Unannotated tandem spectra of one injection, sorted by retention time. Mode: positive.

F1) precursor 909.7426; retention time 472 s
• 200.088	52
• 263.120	52
• 266.070	54
• 292.166	54
• 317.148	49
• 477.355	100
• 491.372	79
• 524.414	48
• 749.543	51
• 767.479	50
• 895.638	52
• 905.599	96
• 905.641	54
• 906.029	68
• 906.573	49
• 906.634	53
• 906.684	54
• 907.584	90

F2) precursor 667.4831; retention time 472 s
• 116.997	10
• 177.012	25
• 351.219	13
• 365.132	10
• 409.210	13
• 529.293	9
• 599.427	100
• 600.424	41
• 601.431	20
• 621.402	12
• 622.422	14
• 623.399	12
• 647.452	14
• 663.478	16
• 664.459	20
• 664.478	38
• 665.487	71
• 667.474	25

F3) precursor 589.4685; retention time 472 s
• 103.064	11
• 114.080	9
• 144.077	9
• 203.776	9
• 233.114	10
• 235.126	10
• 243.137	14
• 268.173	9
• 279.166	9
• 317.176	20
• 333.168	100
• 334.167	20
• 335.191	15
• 377.309	13
• 472.354	10
• 476.348	10
• 499.373	15
• 587.397	23

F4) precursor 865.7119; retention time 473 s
• 195.098	33
• 265.117	33
• 311.253	34
• 321.229	37
• 363.238	33
• 398.394	52
• 405.257	36
• 523.350	43
• 555.376	42
• 607.305	33
• 613.402	45
• 694.410	34
• 809.610	44
• 817.597	33
• 861.573	41
• 862.590	71
• 863.585	100
• 863.654	61

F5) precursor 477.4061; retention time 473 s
• 132.918	78
• 176.098	71
• 207.127	96
• 245.123	100
• 253.187	92
• 277.076	76
• 288.175	90
• 321.079	73
• 393.314	76
• 417.242	76
• 434.381	80
• 437.326	86
• 438.357	80
• 457.420	82
• 469.789	69
• 473.381	92
• 474.399	82
• 475.330	78

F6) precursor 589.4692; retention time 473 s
• 149.098	29
• 163.067	38
• 238.119	28
• 243.130	51
• 287.281	33
• 303.205	31
• 307.152	60
• 331.151	31
• 332.170	46
• 333.167	76
• 334.167	31
• 335.175	43
• 359.948	29
• 386.337	29
• 459.327	28
• 575.877	29
• 587.390	100
• 587.431	88

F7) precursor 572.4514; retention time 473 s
• 121.111	37
• 143.080	34
• 174.134	34
• 175.113	37
• 207.133	31
• 220.141	50
• 233.238	40
• 248.125	42
• 315.171	64
• 317.173	100
• 318.164	39
• 326.259	33
• 359.213	31
• 512.376	43
• 513.410	54
• 569.422	36
• 570.366	37
• 570.872	43

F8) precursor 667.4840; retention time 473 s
• 135.114	11
• 177.022	10
• 210.120	10
• 335.224	10
• 353.227	11
• 497.348	11
• 511.330	12
• 599.425	100
• 600.430	54
• 601.437	16
• 602.442	13
• 603.404	13
• 621.419	17
• 622.420	17
• 623.405	11
• 663.478	14
• 664.468	33
• 665.479	53

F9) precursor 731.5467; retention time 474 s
• 211.095	45
• 267.153	52
• 274.082	35
• 317.190	35
• 375.212	36
• 377.232	41
• 401.185	39
• 431.280	40
• 445.268	37
• 495.377	36
• 505.390	51
• 529.365	36
• 599.422	66
• 663.457	38
• 717.496	47
• 728.515	39
• 729.023	36
• 729.492	100

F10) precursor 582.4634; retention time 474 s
• 119.086	30
• 158.956	31
• 224.073	30
• 233.117	36
• 248.065	33
• 303.136	32
• 327.201	44
• 328.190	35
• 339.014	31
• 341.210	33
• 443.311	31
• 454.422	38
• 517.380	33
• 563.417	30
• 578.518	33
• 579.428	97
• 580.389	44
• 580.430	100

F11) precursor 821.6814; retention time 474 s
• 211.093	31
• 319.218	26
• 323.152	32
• 367.209	26
• 424.344	24
• 519.297	30
• 547.382	28
• 563.359	25
• 590.414	30
• 634.404	24
• 707.329	25
• 721.552	24
• 787.027	31
• 817.564	45
• 818.557	49
• 819.172	28
• 819.561	100
• 820.163	24

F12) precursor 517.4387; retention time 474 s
• 103.060	4
• 105.070	4
• 109.064	5
• 130.072	4
• 143.090	5
• 232.910	4
• 233.115	8
• 248.168	4
• 251.122	4
• 259.146	4
• 261.147	100
• 262.151	30
• 262.217	4
• 263.154	4
• 381.308	4
• 385.193	4
• 515.355	5
• 515.403	5

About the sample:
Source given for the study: LapTop
Instrument: maXis
Study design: 47 runs from 96-well plate positions, measured on a maXis instrument.
Dataset: LapTop v2
